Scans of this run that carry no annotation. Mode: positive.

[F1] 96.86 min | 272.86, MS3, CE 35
157.026   999

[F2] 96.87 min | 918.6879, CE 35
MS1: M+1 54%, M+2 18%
469.123   237; 474.036   190; 552.866   138; 554.121   190; 576.416   999; 577.626   276; 617.701   134; 646.085   201; 651.802   66; 760.114   55; 789.481   138; 840.717   87; 900.528   573; 901.683   510

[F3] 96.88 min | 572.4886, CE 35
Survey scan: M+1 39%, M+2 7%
299.231   218; 327.257   719; 328.282   78; 355.269   104; 383.340   320; 384.472   49; 411.406   146; 439.395   999; 440.437   260

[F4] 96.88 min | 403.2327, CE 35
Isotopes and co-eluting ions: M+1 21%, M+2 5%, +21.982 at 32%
268.762   68; 272.822   124; 328.923   999; 361.226   88

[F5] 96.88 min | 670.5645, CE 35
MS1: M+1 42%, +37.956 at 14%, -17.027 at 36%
355.300   222; 383.440   157; 397.430   244; 425.481   306; 537.548   224; 565.542   999; 652.432   262; 653.201   368

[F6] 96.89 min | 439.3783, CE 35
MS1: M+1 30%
137.105   160; 154.982   614; 182.977   106; 193.116   88; 211.015   999; 221.225   235; 239.172   398; 298.746   88; 367.453   83; 368.885   142; 383.298   632; 420.315   125; 421.317   623; 422.333   92

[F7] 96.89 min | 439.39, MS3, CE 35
127.095   113; 137.076   96; 150.999   185; 155.000   999; 165.360   63; 183.006   198; 193.258   361; 211.003   746; 221.068   244; 238.582   74; 239.248   289

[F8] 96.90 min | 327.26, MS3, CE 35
94.961   56; 98.845   324; 154.973   999

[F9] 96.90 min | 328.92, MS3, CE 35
156.721   49; 185.143   64; 212.746   720; 216.866   681; 267.935   64; 269.045   572; 272.958   999; 278.147   59

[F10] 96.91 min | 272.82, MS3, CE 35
157.037   350; 216.946   999

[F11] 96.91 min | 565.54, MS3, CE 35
196.967   294; 206.960   83; 211.053   164; 213.609   171; 216.925   66; 235.184   214; 245.296   385; 253.257   85; 263.524   999; 281.203   336

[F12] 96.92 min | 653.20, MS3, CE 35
280.284   999; 341.323   417; 383.579   291; 391.450   390; 498.633   804

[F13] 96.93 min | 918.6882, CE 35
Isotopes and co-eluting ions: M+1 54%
436.471   49; 551.534   64; 576.359   360; 576.968   47; 594.324   101; 661.430   51; 738.667   149; 751.750   44; 756.617   88; 763.344   42; 818.607   59; 851.729   43; 875.404   77; 900.593   999

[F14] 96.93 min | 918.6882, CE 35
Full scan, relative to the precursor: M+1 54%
547.430   161; 569.172   243; 576.382   999; 578.095   337; 673.560   195; 696.043   164; 716.635   356; 739.805   271; 819.709   372; 829.950   231; 870.127   165; 900.349   897; 901.060   474; 901.712   814

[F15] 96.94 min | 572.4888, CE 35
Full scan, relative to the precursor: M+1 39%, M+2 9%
299.317   265; 300.198   62; 327.241   782; 328.329   201; 355.336   116; 356.430   48; 383.383   325; 384.464   102; 411.426   155; 412.498   74; 439.394   999; 440.465   421; 467.502   43

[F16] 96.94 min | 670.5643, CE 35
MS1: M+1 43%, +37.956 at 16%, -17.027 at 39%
384.450   90; 397.228   88; 398.375   70; 399.431   156; 419.226   74; 426.314   100; 539.621   82; 565.630   132; 566.739   251; 567.572   286; 637.379   160; 653.923   923; 654.615   282; 655.251   999

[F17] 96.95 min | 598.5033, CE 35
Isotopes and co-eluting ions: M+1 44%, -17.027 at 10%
299.210   665; 327.241   228; 353.285   88; 355.388   134; 381.417   207; 383.314   77; 409.416   272; 411.481   112; 437.470   713; 465.499   999; 523.509   43; 541.174   41; 581.450   289

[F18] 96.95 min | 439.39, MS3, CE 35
126.831   106; 137.175   130; 155.005   599; 183.046   95; 192.911   101; 211.049   999; 213.269   121; 239.198   382; 295.673   47

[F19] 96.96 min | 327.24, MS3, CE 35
94.890   53; 98.928   115; 137.042   49; 154.936   999

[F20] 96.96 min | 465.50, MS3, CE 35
145.126   59; 151.223   223; 163.138   141; 183.098   152; 201.469   262; 209.242   315; 219.366   41; 247.386   117; 257.084   242; 265.366   999; 321.381   367

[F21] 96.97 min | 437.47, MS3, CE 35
150.966   342; 201.448   84; 265.355   999; 363.541   333

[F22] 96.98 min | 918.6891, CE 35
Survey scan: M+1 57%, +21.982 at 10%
524.141   54; 576.575   508; 594.108   59; 738.731   79; 818.567   66; 900.623   999

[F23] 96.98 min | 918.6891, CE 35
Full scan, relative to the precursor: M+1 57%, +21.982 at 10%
389.327   81; 553.738   160; 559.617   144; 576.575   251; 577.717   131; 595.331   151; 621.385   73; 647.786   109; 738.225   93; 743.353   128; 829.826   134; 900.757   694; 901.760   999; 902.445   71

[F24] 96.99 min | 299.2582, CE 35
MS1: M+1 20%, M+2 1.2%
281.115   999

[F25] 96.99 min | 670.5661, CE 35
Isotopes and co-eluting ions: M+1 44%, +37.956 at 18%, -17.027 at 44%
384.309   66; 385.401   72; 398.390   154; 399.469   136; 419.509   112; 426.016   89; 565.737   89; 566.585   446; 567.586   437; 636.958   99; 637.737   122; 653.465   210; 654.487   999; 655.316   714

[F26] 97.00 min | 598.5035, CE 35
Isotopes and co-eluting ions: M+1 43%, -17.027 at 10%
299.316   780; 327.353   341; 355.390   233; 369.400   45; 381.314   194; 383.412   93; 409.398   390; 437.379   706; 465.493   999; 523.963   41; 581.378   218

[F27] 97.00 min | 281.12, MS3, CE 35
105.305   45; 108.937   100; 121.051   48; 135.145   247; 166.803   95; 179.340   216; 181.195   72; 185.344   126; 205.100   41; 211.092   72; 223.076   83; 225.300   72; 245.283   224; 263.200   999

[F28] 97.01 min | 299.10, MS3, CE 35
280.960   999

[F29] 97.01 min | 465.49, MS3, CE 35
134.781   312; 137.204   47; 155.211   383; 165.174   73; 177.177   285; 182.588   131; 183.277   363; 201.357   725; 209.002   352; 211.061   271; 218.884   99; 237.312   290; 247.260   358; 265.353   999

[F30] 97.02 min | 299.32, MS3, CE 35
98.950   522; 109.022   47; 126.893   999

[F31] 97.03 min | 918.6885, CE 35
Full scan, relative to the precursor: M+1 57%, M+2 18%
463.525   44; 523.306   43; 551.563   82; 576.573   673; 580.052   42; 594.279   67; 605.828   45; 735.435   78; 756.479   44; 818.682   128; 829.775   57; 846.550   42; 900.142   62; 900.836   999

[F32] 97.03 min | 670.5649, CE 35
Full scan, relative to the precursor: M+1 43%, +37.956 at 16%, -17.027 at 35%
383.445   133; 384.384   112; 397.411   205; 398.269   231; 419.369   83; 425.279   141; 426.473   125; 538.654   103; 565.818   145; 566.600   843; 567.549   350; 653.869   455; 654.496   124; 655.164   999

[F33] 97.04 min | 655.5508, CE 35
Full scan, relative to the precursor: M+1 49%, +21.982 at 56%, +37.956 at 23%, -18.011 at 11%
328.368   96; 353.182   195; 371.169   75; 379.700   74; 411.107   66; 423.487   71; 430.327   99; 473.502   107; 483.549   97; 612.492   113; 621.427   82; 637.664   999; 638.381   63; 644.255   68

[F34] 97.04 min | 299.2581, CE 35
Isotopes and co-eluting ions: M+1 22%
127.027   40; 281.227   999

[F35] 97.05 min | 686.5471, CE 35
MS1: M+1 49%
355.331   999; 381.417   168; 383.422   613; 398.469   146; 403.395   115; 409.405   421; 425.468   120; 426.474   176; 521.555   242; 549.580   557; 566.484   714; 567.580   257; 637.412   577; 667.615   171

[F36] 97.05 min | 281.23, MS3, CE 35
96.966   60; 111.008   43; 137.017   45; 152.890   55; 167.016   45; 170.953   51; 193.249   50; 245.148   134; 263.261   999

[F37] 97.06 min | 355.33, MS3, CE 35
122.865   92; 193.581   56; 211.088   999

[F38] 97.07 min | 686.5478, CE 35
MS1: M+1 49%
355.258   938; 356.356   236; 381.407   202; 383.275   555; 384.312   140; 409.411   416; 521.555   292; 549.661   779; 565.503   168; 566.539   999; 567.603   283; 598.607   71; 637.359   695; 667.516   117

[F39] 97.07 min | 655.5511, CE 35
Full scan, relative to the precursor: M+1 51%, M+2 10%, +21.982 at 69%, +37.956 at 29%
283.313   118; 355.331   214; 383.192   96; 395.367   95; 401.339   197; 544.368   104; 549.375   135; 551.281   157; 562.761   123; 580.985   106; 597.616   195; 602.207   137; 609.427   175; 637.484   999

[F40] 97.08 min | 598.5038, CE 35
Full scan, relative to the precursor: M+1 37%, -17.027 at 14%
299.182   705; 327.395   227; 353.264   52; 355.370   116; 383.292   71; 409.413   167; 411.500   125; 437.495   639; 465.474   999; 524.528   53; 541.308   41; 581.373   254

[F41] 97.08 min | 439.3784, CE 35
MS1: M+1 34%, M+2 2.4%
126.954   86; 137.152   143; 151.150   74; 154.920   973; 183.028   151; 211.037   999; 239.231   335; 266.282   47; 294.239   46; 322.922   69; 383.228   807; 420.378   599; 421.364   836; 422.274   99

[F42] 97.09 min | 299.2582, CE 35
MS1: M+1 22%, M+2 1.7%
263.264   48; 281.159   999

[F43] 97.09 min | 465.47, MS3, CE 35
137.049   244; 149.249   138; 163.167   166; 201.420   193; 237.470   999; 243.207   107; 246.896   426; 265.232   778; 321.156   117; 391.342   990

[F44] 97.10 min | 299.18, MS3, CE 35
88.951   84; 109.141   165; 126.954   999

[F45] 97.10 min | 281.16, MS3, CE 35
179.175   54; 183.089   176; 197.130   168; 245.105   364; 263.302   999

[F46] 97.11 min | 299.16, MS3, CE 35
281.143   999

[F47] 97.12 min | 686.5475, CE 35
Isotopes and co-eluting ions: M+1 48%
355.331   999; 381.331   165; 383.424   568; 384.447   129; 397.429   115; 398.321   107; 409.353   355; 426.434   250; 521.436   388; 549.529   530; 565.690   186; 566.550   533; 567.648   166; 637.503   497

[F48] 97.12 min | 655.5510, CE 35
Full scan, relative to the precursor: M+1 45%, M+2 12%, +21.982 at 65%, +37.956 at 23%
276.316   114; 290.782   136; 300.283   172; 387.385   146; 425.719   301; 426.875   186; 428.483   257; 432.187   130; 444.364   302; 475.480   128; 518.203   240; 609.714   142; 637.623   999; 638.603   416

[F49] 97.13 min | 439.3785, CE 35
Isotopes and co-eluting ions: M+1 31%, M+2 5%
127.041   96; 137.044   155; 155.006   839; 183.126   239; 192.982   76; 211.057   999; 238.256   62; 239.103   255; 267.202   86; 383.240   527; 403.393   82; 420.380   706; 421.339   247; 422.340   48

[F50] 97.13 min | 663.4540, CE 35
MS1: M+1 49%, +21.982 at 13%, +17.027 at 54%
495.398   60; 551.395   544; 607.354   999

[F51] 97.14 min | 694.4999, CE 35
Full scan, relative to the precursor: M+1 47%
607.390   72; 663.388   999

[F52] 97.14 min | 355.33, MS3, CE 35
109.042   231; 211.094   999; 267.418   227

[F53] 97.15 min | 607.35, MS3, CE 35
495.398   237; 551.391   999

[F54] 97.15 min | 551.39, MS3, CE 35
495.312   999

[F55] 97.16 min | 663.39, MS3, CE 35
495.445   67; 551.358   556; 607.326   999

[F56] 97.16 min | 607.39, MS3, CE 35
350.375   122; 495.260   240; 550.809   71; 551.462   999; 588.807   43

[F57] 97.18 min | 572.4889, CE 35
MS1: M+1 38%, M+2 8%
299.249   193; 327.276   595; 355.350   101; 383.432   306; 411.348   180; 439.398   999; 467.469   42

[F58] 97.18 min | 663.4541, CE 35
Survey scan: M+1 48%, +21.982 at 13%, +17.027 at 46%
495.351   50; 551.371   435; 607.420   999

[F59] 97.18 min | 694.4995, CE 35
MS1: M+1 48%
607.529   47; 663.370   999; 676.347   49

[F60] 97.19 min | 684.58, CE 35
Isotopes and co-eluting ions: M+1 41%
355.291   266; 383.430   183; 397.470   319; 425.341   468; 509.700   43; 537.596   206; 543.567   185; 565.579   999; 595.407   40; 598.605   42; 666.901   58

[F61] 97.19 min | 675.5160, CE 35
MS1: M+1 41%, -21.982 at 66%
293.343   189; 321.331   318; 419.331   240; 447.456   391; 535.543   51; 559.429   151; 565.594   52; 587.559   999; 657.640   49

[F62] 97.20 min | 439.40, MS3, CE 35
127.033   56; 136.922   299; 154.383   189; 155.067   799; 165.116   62; 183.059   485; 193.198   67; 211.036   999; 239.058   215; 270.154   138; 313.069   81; 431.560   73

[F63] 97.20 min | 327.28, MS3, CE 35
94.849   160; 98.911   214; 137.253   63; 155.027   999

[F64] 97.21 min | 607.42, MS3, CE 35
495.427   279; 551.315   999

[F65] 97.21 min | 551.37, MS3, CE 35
495.377   999

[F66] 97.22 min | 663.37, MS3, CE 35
495.359   56; 551.316   489; 607.445   999

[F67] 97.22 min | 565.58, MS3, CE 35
163.104   50; 211.190   118; 217.546   142; 225.067   248; 245.431   177; 253.175   551; 263.652   60; 281.217   999; 299.320   378; 498.128   109

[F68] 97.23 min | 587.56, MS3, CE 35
221.793   122; 321.228   148; 361.302   999; 401.367   161; 495.400   152; 531.961   536; 551.827   159

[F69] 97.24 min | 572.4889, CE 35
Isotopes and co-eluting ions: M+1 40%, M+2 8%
299.304   193; 327.270   557; 355.372   85; 383.350   315; 411.426   172; 439.399   999

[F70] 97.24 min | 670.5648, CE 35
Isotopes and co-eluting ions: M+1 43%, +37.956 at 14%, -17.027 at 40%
355.372   189; 383.413   194; 397.398   270; 425.430   277; 537.541   186; 565.599   999; 651.983   60; 653.155   498

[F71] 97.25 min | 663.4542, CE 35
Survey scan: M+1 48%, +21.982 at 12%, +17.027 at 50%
495.369   55; 551.339   492; 607.359   999

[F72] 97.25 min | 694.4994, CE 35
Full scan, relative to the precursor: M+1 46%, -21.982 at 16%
607.414   58; 663.388   999

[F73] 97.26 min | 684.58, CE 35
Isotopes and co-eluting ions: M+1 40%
355.263   192; 383.449   277; 397.369   209; 420.430   56; 425.334   359; 537.394   226; 543.566   56; 565.555   999; 567.454   53; 568.505   74; 598.508   50; 599.613   53; 667.016   53

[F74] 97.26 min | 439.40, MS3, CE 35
127.078   474; 137.000   233; 155.045   552; 183.034   318; 211.030   999; 239.166   545; 379.661   72

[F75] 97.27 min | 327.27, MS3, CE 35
98.878   203; 136.946   92; 155.008   999

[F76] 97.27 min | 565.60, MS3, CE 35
163.039   152; 183.154   118; 185.337   50; 205.242   86; 207.138   428; 217.451   122; 235.375   209; 245.101   247; 253.161   293; 263.253   999; 271.048   84; 281.372   545; 364.321   153; 540.198   49

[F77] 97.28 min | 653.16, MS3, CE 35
327.403   999; 369.336   814; 383.215   186; 547.561   392; 550.321   302

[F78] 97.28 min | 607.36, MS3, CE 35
495.263   271; 551.289   999

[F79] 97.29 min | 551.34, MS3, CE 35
495.356   999

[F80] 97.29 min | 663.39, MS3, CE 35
495.412   53; 551.393   495; 607.328   999

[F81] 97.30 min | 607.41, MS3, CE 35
368.434   49; 495.261   400; 551.425   999

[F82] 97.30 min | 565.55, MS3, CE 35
160.945   87; 175.219   262; 193.031   186; 197.123   70; 217.343   542; 235.074   549; 245.214   936; 263.243   526; 281.161   999; 285.414   212; 347.259   217

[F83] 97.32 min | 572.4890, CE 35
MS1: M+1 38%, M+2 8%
299.302   235; 327.238   550; 355.359   112; 383.344   324; 411.492   155; 439.401   999

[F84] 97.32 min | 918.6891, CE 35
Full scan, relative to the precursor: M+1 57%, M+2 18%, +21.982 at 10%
496.816   154; 552.674   101; 576.698   138; 578.501   233; 594.606   111; 643.290   79; 738.842   104; 790.809   103; 900.498   53; 901.543   999; 902.251   111

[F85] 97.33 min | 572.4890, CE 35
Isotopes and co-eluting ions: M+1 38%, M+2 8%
299.270   227; 327.300   613; 328.298   108; 355.313   91; 383.366   279; 384.436   56; 411.353   144; 439.419   999; 440.468   260

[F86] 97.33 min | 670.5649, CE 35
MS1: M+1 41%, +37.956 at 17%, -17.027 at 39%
355.363   184; 383.450   114; 397.407   404; 425.443   248; 537.557   192; 565.541   999; 652.922   510; 653.693   42

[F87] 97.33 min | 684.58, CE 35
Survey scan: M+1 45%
355.296   355; 397.322   323; 425.333   367; 522.505   47; 537.531   244; 543.430   147; 565.543   999; 597.585   41; 653.442   57; 666.651   56; 667.488   51

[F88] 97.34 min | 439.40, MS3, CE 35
137.053   420; 154.999   931; 165.197   158; 183.055   121; 201.010   82; 211.118   999; 220.962   63; 239.268   403

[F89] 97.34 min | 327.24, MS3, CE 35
95.176   47; 98.944   242; 155.047   999; 182.997   57

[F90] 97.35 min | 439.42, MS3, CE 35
126.764   41; 137.001   45; 138.903   70; 155.023   495; 165.024   41; 183.044   113; 193.392   64; 211.035   999; 229.107   80; 239.174   62; 392.477   173; 411.982   109

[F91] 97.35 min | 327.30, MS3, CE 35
95.086   72; 99.076   185; 154.990   999; 183.100   56

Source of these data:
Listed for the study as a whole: food metagenome, blank sample
Instrument: LTQ-FT (Thermo Fisher Scientific)
Run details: food: Cheese (Parmesan); organism: food metagenome
Title: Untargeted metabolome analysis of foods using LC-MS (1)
